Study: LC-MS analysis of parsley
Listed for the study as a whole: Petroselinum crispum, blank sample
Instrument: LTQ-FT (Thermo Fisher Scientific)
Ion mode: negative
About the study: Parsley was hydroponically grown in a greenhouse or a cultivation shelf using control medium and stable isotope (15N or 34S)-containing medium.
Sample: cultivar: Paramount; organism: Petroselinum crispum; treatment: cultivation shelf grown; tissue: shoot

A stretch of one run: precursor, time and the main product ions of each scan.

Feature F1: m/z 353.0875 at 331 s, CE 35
190.9704:6.2, 218.8863:6.3, 221.1538:5.4, 262.8846:100.0, 264.8496:9.2, 306.9821:30.0, 308.9196:11.1, 334.7777:2.1

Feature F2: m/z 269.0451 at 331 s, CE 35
201.0373:3.8, 223.0942:100.0, 224.9472:13.4, 227.1753:2.2, 251.0515:9.7

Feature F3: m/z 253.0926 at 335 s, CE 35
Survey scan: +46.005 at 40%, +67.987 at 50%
88.9397:8.8, 162.8356:10.1, 207.0123:100.0, 208.8174:12.3, 217.9976:2.2, 234.8094:8.1

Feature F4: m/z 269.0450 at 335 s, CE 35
148.9718:4.9, 169.1885:2.1, 181.0731:3.6, 201.2009:4.7, 223.1499:100.0, 225.0235:20.4, 239.1104:2.1, 240.9822:3.3, 250.9146:3.7

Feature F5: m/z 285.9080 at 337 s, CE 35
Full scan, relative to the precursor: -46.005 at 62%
198.1224:2.5, 226.2835:2.6, 239.9229:100.0, 268.2073:2.9

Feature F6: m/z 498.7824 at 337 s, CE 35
147.1340:10.8, 190.8002:20.7, 263.1152:2.5, 271.9128:3.8, 307.9428:26.1, 348.9730:12.2, 352.8824:100.0, 385.8182:7.8, 407.1316:17.8, 410.0806:3.0, 424.7483:6.4, 440.2016:3.0, 444.5129:9.6, 452.8723:27.7, 454.3059:24.9, 462.7751:7.0, 475.2888:77.9, 480.1011:15.4

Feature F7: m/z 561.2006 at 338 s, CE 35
401.2364:35.5, 414.9656:8.8, 468.8361:21.5, 471.1963:100.0, 472.0505:53.0, 473.9283:12.1, 476.5259:40.5, 486.6586:31.2, 514.5422:12.1, 515.7252:76.5, 517.3544:93.8, 534.7812:32.3

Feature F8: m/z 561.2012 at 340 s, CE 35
412.8055:18.4, 414.8686:79.3, 469.5045:42.4, 470.2418:12.6, 471.1641:58.7, 486.7208:49.3, 492.7952:51.3, 502.3260:46.3, 504.7601:85.8, 514.9180:100.0, 537.6210:19.8, 538.6618:21.6, 543.1297:15.2

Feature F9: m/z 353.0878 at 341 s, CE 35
146.9060:4.2, 190.8802:5.6, 218.7677:8.0, 221.1637:7.0, 262.8159:100.0, 264.1102:3.4, 264.9291:17.8, 306.9947:29.7, 308.9640:12.5, 309.8199:3.0

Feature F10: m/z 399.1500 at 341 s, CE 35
227.0842:7.3, 253.1000:6.8, 324.7922:5.9, 339.1230:2.6, 340.9304:2.5, 353.2140:100.0, 354.9926:25.9, 357.3083:3.4, 380.7014:3.4

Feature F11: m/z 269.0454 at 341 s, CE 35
148.9570:4.6, 150.9354:2.2, 195.0210:5.6, 196.0142:2.4, 201.0903:3.9, 223.0315:100.0, 225.0141:18.3, 227.0553:2.9, 250.9532:9.0

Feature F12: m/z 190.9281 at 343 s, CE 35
146.8382:100.0

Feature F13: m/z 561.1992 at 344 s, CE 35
370.8980:5.5, 414.7901:11.6, 443.7663:7.5, 454.8038:11.2, 470.7057:6.2, 471.8260:12.0, 488.2225:12.9, 492.9312:9.1, 503.7991:9.1, 507.3663:12.5, 515.5320:77.5, 516.8740:100.0, 517.7020:33.0, 538.5396:35.4, 543.3592:41.3

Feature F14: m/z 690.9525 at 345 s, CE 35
561.2843:18.7, 602.7389:13.6, 603.7465:5.6, 644.6826:100.0, 667.3318:95.9, 668.5883:9.4, 674.4563:11.4

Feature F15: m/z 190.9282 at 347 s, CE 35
146.9002:100.0

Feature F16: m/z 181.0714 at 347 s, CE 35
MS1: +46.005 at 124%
70.9571:8.8, 73.0274:2.9, 85.0115:2.5, 86.8733:2.4, 88.9576:27.8, 100.8779:50.8, 104.9195:2.7, 113.0029:16.3, 114.9669:6.4, 118.9955:40.9, 130.9611:20.6, 136.9393:24.2, 142.9512:12.5, 148.8728:11.0, 160.9293:7.3, 163.0482:100.0

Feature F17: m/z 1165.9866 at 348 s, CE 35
906.1106:6.0, 1006.1102:100.0

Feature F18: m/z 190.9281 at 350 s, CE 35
146.8259:100.0

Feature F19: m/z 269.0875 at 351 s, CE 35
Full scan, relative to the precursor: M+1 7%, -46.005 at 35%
148.9491:2.9, 181.0063:4.6, 183.1505:3.5, 223.0185:100.0, 224.9570:13.6, 250.7505:7.1

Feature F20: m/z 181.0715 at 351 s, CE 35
70.8981:3.8, 72.9908:3.5, 85.0570:4.1, 88.9423:27.3, 100.9849:42.4, 112.9761:10.9, 115.0316:2.5, 118.8689:35.6, 130.9732:20.5, 136.9235:24.4, 143.0028:12.6, 148.9875:6.6, 160.9999:7.7, 162.9543:100.0

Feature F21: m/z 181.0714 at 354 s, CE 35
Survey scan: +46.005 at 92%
58.9771:4.4, 71.0185:4.3, 85.0453:5.7, 88.9119:27.3, 101.0040:46.0, 112.9131:11.9, 115.0063:8.2, 118.9486:34.4, 130.9865:11.3, 136.9381:26.7, 142.9660:8.4, 148.8900:10.3, 161.0217:3.3, 162.9729:100.0

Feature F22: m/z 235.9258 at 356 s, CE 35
145.9128:100.0

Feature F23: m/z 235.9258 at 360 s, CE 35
101.8783:2.8, 145.9007:100.0

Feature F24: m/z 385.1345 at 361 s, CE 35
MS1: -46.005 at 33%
339.1375:100.0, 341.2260:4.5, 367.1242:3.3

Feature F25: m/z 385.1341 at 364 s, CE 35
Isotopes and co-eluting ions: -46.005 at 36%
309.1677:2.4, 339.1265:100.0, 340.1531:2.4, 340.9434:2.0, 341.8896:4.1, 367.1170:2.3

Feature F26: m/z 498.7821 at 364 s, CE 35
147.1467:6.9, 190.9467:33.5, 263.1309:5.8, 342.9523:4.4, 351.2202:8.4, 352.9064:100.0, 354.7786:3.4, 406.0377:10.6, 408.7348:5.3, 414.7653:6.2, 424.4530:2.9, 434.6980:9.8, 435.4279:4.6, 445.9694:5.7, 452.3382:15.6, 453.3548:30.3, 454.2186:4.4, 455.3730:13.2, 468.7519:9.2, 480.9317:17.0

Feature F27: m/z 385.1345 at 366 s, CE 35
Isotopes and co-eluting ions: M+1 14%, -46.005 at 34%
269.0542:2.1, 339.2793:100.0, 366.9156:10.0

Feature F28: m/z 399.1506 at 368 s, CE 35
284.7871:9.5, 323.0976:3.3, 326.0279:2.3, 330.9799:3.3, 353.1288:100.0, 353.9417:2.4, 354.7877:18.7, 356.0257:2.2, 380.9375:3.4

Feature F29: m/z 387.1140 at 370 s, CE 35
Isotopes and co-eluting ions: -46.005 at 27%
242.0310:2.4, 341.0371:100.0, 368.9598:11.2

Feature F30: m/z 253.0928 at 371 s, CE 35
154.9773:3.1, 178.9982:2.2, 188.8343:2.1, 207.1039:100.0, 208.0623:4.7, 209.0144:8.8
